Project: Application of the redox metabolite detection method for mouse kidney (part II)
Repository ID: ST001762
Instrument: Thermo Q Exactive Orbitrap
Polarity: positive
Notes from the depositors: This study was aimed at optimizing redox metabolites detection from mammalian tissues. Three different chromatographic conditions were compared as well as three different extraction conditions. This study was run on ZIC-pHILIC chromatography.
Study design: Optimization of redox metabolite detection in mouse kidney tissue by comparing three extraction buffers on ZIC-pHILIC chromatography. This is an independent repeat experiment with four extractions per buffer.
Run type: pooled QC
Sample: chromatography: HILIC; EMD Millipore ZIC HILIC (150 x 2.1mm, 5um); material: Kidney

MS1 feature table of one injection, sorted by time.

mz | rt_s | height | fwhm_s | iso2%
457.158 | 509 | 4.7e4 | 39 | -
396.916 | 509 | 4.5e4 | 27 | -
308.121 | 509 | 4.2e4 | 12 | -
532.385 | 509 | 4.0e4 | 33 | -
224.186 | 509 | 3.8e4 | 21 | -
140.126 | 509 | 3.1e4 | 9 | -
465.377 | 509 | 3.0e4 | 12 | -
174.087 | 511 | 3.2e5 | 19 | -
370.172 | 511 | 6.9e4 | 12 | -
202.922 | 511 | 6.6e4 | 24 | -
212.103 | 511 | 6.3e4 | 6 | -
203.066 | 511 | 4.9e4 | 18 | -
454.192 | 511 | 4.4e4 | 13 | -
233.915 | 511 | 4.1e4 | 22 | -
400.888 | 511 | 3.9e4 | 19 | -
285.093 | 511 | 3.9e4 | 10 | -
168.138 | 511 | 3.7e4 | 9 | -
244.129 | 512 | 9.3e4 | 21 | -
316.188 | 512 | 7.9e4 | 40 | -
123.989 | 512 | 6.8e4 | 24 | -
149.060 | 512 | 4.9e4 | 33 | -
193.159 | 512 | 3.6e4 | 31 | -
176.128 | 514 | 3.1e5 | 16 | -
357.283 | 514 | 5.5e4 | 42 | -
202.961 | 514 | 4.2e4 | 13 | -
215.016 | 514 | 3.6e4 | 10 | -
141.999 | 515 | 2.7e5 | 21 | -
230.006 | 515 | 1.2e5 | 27 | -
185.963 | 515 | 9.0e4 | 21 | -
332.095 | 515 | 7.0e4 | 16 | -
275.160 | 515 | 6.6e4 | 21 | -
196.980 | 515 | 4.5e4 | 16 | -
940.068 | 515 | 4.4e4 | 12 | -
174.998 | 515 | 4.1e4 | 33 | -
117.066 | 515 | 3.7e4 | 28 | -
255.134 | 515 | 3.6e4 | 30 | -
488.358 | 515 | 3.3e4 | 12 | -
137.046 | 517 | 3.1e5 | 7 | -
204.123 | 517 | 1.3e5 | 9 | -
310.113 | 517 | 1.1e5 | 13 | -
